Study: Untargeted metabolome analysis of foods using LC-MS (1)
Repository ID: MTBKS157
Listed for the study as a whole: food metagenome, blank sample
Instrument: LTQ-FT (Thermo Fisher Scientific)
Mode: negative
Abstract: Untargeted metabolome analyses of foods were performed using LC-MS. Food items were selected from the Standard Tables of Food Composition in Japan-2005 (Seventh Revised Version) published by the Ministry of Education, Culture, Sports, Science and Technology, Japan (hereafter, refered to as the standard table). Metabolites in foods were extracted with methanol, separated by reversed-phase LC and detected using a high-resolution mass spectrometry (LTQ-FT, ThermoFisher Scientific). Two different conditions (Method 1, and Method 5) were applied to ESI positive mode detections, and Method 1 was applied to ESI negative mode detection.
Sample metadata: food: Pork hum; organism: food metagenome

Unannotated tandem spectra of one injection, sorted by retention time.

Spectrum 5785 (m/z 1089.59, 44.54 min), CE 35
strong (>30%): 1067.21
medium (5-30%): 790.33 877.12 957.80 1034.08 1043.43 1045.21 1048.71 1058.01 1058.69 1062.96 1065.09 1068.42 1071.18

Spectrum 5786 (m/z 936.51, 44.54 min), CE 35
strong (>30%): 918.52
medium (5-30%): 715.54 900.48
weak (<5%): 733.58

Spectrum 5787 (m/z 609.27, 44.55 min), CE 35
strong (>30%): 495.30 579.34
medium (5-30%): 465.42 562.46 591.47 592.34
weak (<5%): 285.09

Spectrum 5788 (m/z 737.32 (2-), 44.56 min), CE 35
strong (>30%): 705.69 706.43 713.73 719.15 728.17
medium (5-30%): 319.20 607.70 654.96 679.87 691.20 714.98 720.18 722.72 728.93

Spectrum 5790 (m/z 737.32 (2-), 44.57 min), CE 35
strong (>30%): 679.63 691.90 705.95 707.30 714.05 715.59 719.13 722.33 723.02 728.35
medium (5-30%): 536.68 692.71 720.53 728.99

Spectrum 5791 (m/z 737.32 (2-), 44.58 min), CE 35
strong (>30%): 680.13 714.45 719.37 720.26 722.67 728.61
medium (5-30%): 693.38 694.48 705.98 706.76 707.59 713.76 715.90 979.65

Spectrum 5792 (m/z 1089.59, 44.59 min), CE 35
strong (>30%): 917.55 979.81 1058.08 1064.93 1067.03 1067.77 1071.17
medium (5-30%): 935.85 975.52 988.01 1029.19 1040.48 1045.64 1059.49

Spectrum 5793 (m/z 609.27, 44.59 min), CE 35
strong (>30%): 495.25 579.35
medium (5-30%): 414.31 465.42 561.27 562.32 591.30 592.39
weak (<5%): 285.17

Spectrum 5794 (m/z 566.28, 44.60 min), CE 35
strong (>30%): 326.23 548.36
medium (5-30%): 239.12 327.35 340.35 417.35 435.25 436.28 549.37
weak (<5%): 418.31

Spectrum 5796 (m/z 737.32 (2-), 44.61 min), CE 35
strong (>30%): 679.67 713.73 722.50 728.48
medium (5-30%): 394.32 680.60 705.78 706.46 715.34 717.02 718.62 719.37 720.06 727.53

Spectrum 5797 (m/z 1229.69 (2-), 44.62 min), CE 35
strong (>30%): 1207.75
medium (5-30%): 1198.80

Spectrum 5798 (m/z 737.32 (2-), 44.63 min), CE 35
strong (>30%): 680.19 707.67 713.73 714.50 719.65 720.38 722.34 723.02 728.44
medium (5-30%): 600.35 679.40 694.36 706.76 715.70

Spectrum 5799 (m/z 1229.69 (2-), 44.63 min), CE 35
strong (>30%): 1207.98
medium (5-30%): 1199.29

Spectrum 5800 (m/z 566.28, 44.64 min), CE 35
strong (>30%): 326.22 548.32
medium (5-30%): 239.08 327.30 340.32 417.23 435.23 436.34 549.35

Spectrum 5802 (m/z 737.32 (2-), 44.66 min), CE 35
strong (>30%): 679.72 680.52 713.49 714.51 716.30 719.58 722.74 728.49
medium (5-30%): 636.44 658.94 691.47 694.50 715.52 716.95

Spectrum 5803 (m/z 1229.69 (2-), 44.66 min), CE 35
strong (>30%): 1207.81
medium (5-30%): 1198.73

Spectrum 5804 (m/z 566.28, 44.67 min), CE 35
strong (>30%): 326.27 548.36 549.37
medium (5-30%): 239.12 327.34 340.27 417.23 435.28 436.39
weak (<5%): 341.30

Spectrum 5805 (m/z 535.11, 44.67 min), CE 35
strong (>30%): 341.06 367.07
medium (5-30%): 172.98 193.06 297.01 359.13 517.28
weak (<5%): 166.96 235.20 323.01

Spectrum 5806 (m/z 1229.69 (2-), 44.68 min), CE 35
strong (>30%): 1208.02
medium (5-30%): 1199.28

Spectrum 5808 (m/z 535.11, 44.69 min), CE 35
strong (>30%): 341.13 367.14
medium (5-30%): 172.92 193.11 297.20 323.10 359.15
weak (<5%): 517.44

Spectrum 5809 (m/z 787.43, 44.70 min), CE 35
strong (>30%): 439.32 443.34 461.28
medium (5-30%): 290.18 347.19 444.30 496.42 769.53 770.59
weak (<5%): 612.52 656.57 777.81

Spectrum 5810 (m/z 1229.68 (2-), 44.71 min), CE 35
strong (>30%): 1207.75
medium (5-30%): 1198.76

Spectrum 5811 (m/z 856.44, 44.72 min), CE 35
strong (>30%): 838.42
medium (5-30%): 521.34 706.34 724.45 820.44 821.45 839.48
weak (<5%): 539.47 834.38

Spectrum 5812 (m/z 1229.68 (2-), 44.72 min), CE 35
strong (>30%): 1207.64
medium (5-30%): 1198.80 1211.31
weak (<5%): 996.30

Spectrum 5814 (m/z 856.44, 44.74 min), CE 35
strong (>30%): 838.47
medium (5-30%): 521.35 539.37 706.35 724.44 820.43 821.45 839.49

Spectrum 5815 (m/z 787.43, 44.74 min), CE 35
strong (>30%): 439.39 443.28 461.32
medium (5-30%): 290.16 307.14 444.34 496.42 656.54 752.49 769.54 770.51
weak (<5%): 347.12

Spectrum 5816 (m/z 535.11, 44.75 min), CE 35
strong (>30%): 341.16 367.14
medium (5-30%): 166.94 172.96 191.15 193.17 297.14 359.20 516.86

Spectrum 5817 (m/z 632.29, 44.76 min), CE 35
strong (>30%): 573.37
medium (5-30%): 449.05 561.24
weak (<5%): 529.38

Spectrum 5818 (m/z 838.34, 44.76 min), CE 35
strong (>30%): 803.45 820.38
medium (5-30%): 495.26 706.48 723.35 802.50 821.44

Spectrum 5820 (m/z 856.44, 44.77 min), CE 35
strong (>30%): 838.47
medium (5-30%): 521.36 706.37 724.35 820.40 821.39 837.85 839.52
weak (<5%): 539.37

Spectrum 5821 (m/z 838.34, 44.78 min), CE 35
strong (>30%): 820.36
medium (5-30%): 495.35 706.41 723.47 802.61 803.35
weak (<5%): 821.37

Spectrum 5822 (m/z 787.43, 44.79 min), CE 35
strong (>30%): 443.28 461.35
medium (5-30%): 290.24 439.37 444.30 496.41 656.35 769.36 770.42
weak (<5%): 307.23 347.19 624.52

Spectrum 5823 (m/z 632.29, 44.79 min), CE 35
strong (>30%): 573.29
medium (5-30%): 529.32 561.28

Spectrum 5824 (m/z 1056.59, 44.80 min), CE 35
strong (>30%): 942.55 1038.47
medium (5-30%): 535.54 845.75 1039.60

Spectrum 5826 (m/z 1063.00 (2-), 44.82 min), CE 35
strong (>30%): 1031.99 1032.66 1041.23 1045.72
medium (5-30%): 843.50 1017.05 1019.06 1023.53 1035.52 1039.22 1040.61 1045.05 1048.04 1687.71

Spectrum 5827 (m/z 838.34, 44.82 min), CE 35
strong (>30%): 820.38
medium (5-30%): 495.31 706.41 723.37 802.55 803.40
weak (<5%): 689.23 821.36

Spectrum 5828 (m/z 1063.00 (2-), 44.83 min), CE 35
strong (>30%): 1032.31 1041.29
medium (5-30%): 821.72 843.61 1017.29 1019.25 1023.84 1026.34 1033.08 1039.27 1045.34 1046.11 1047.94 1687.72

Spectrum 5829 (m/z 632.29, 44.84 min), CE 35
strong (>30%): 573.42
medium (5-30%): 529.30 561.36
weak (<5%): 572.81

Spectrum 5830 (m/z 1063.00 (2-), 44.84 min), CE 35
strong (>30%): 1032.40 1033.21 1041.02 1041.69 1046.24
medium (5-30%): 843.68 1006.26 1017.25 1019.35 1023.83 1039.32 1040.12 1045.41 1048.66

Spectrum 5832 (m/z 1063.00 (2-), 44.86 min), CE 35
strong (>30%): 1032.60 1041.28
medium (5-30%): 821.58 843.51 1005.56 1017.28 1031.97 1035.54 1039.33 1045.35 1046.28 1047.98 1048.62 1687.69

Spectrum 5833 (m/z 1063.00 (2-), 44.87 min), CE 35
strong (>30%): 1031.87 1039.23 1041.06 1045.69
medium (5-30%): 843.43 1005.58 1017.21 1018.98 1032.62 1035.58 1041.68 1045.00 1048.05 1687.63

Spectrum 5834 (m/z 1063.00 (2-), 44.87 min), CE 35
strong (>30%): 1033.15 1041.71 1046.20 1048.71
medium (5-30%): 844.31 1005.97 1010.71 1017.63 1026.60 1032.45 1039.73 1040.93 1045.43 1688.68

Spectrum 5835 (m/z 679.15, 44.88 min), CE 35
strong (>30%): 635.29 649.47
medium (5-30%): 495.29 661.38

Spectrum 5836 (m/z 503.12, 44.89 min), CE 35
strong (>30%): 253.12 457.19

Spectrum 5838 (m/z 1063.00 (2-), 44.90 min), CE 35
strong (>30%): 1032.81 1041.29
medium (5-30%): 821.70 843.70 983.71 1017.39 1019.27 1023.67 1032.12 1039.30 1045.24 1046.16 1048.20 1687.79

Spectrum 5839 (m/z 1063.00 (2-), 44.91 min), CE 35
strong (>30%): 1032.22 1041.05 1045.17
medium (5-30%): 821.43 843.52 1010.33 1026.15 1030.37 1035.46 1038.97 1039.68 1046.05 1048.06 1687.64

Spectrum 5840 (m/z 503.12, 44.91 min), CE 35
strong (>30%): 253.05 457.17

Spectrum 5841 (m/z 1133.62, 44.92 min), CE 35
strong (>30%): 1075.11 1084.13 1115.15 1115.79
medium (5-30%): 585.47 1087.53 1098.28 1100.24 1100.85 1102.27 1109.33 1111.09 1111.75 1114.54

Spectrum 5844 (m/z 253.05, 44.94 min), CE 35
strong (>30%): 253.15
medium (5-30%): 133.07 168.89 173.13 196.11 197.20 208.51 209.13 224.09 225.25
weak (<5%): 96.90 134.96 184.86 207.02

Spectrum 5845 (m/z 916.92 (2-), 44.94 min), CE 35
strong (>30%): 858.72 867.78
medium (5-30%): 737.52 746.42 747.03 786.38 898.71

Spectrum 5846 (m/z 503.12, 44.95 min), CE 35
strong (>30%): 253.07 457.27

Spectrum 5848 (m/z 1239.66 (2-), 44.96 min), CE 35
strong (>30%): 1217.87
medium (5-30%): 1202.90 1208.86 1224.86

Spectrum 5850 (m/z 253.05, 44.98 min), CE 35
strong (>30%): 209.05 253.16
medium (5-30%): 96.91 173.14 197.14 207.08 223.48 224.12 225.06 226.25
weak (<5%): 90.79 179.01 191.22 208.02

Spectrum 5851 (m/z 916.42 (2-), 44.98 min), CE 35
strong (>30%): 858.71 867.75
medium (5-30%): 737.79 746.76 786.40 898.67
weak (<5%): 787.01 849.85

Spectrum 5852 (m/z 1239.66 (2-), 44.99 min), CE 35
strong (>30%): 1217.88
medium (5-30%): 1202.94 1208.89 1224.83

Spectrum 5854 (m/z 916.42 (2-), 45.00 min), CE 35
strong (>30%): 858.53 867.48
medium (5-30%): 737.46 746.47 786.49 868.14 898.62
weak (<5%): 721.88 849.68

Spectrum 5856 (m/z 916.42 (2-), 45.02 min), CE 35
strong (>30%): 858.55 867.52
medium (5-30%): 737.44 746.45 786.43 898.49

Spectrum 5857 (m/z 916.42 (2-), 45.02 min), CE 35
strong (>30%): 858.70 867.70
medium (5-30%): 737.70 746.71 786.63 898.45 899.10
weak (<5%): 849.73

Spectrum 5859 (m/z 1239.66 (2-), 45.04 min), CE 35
strong (>30%): 1217.93
medium (5-30%): 1202.95 1208.88 1224.89

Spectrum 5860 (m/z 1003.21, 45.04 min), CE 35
strong (>30%): 958.47 972.41 981.11 984.94
medium (5-30%): 698.25 887.58 888.55 901.59 919.27 921.65 971.26 979.22 984.05 985.78
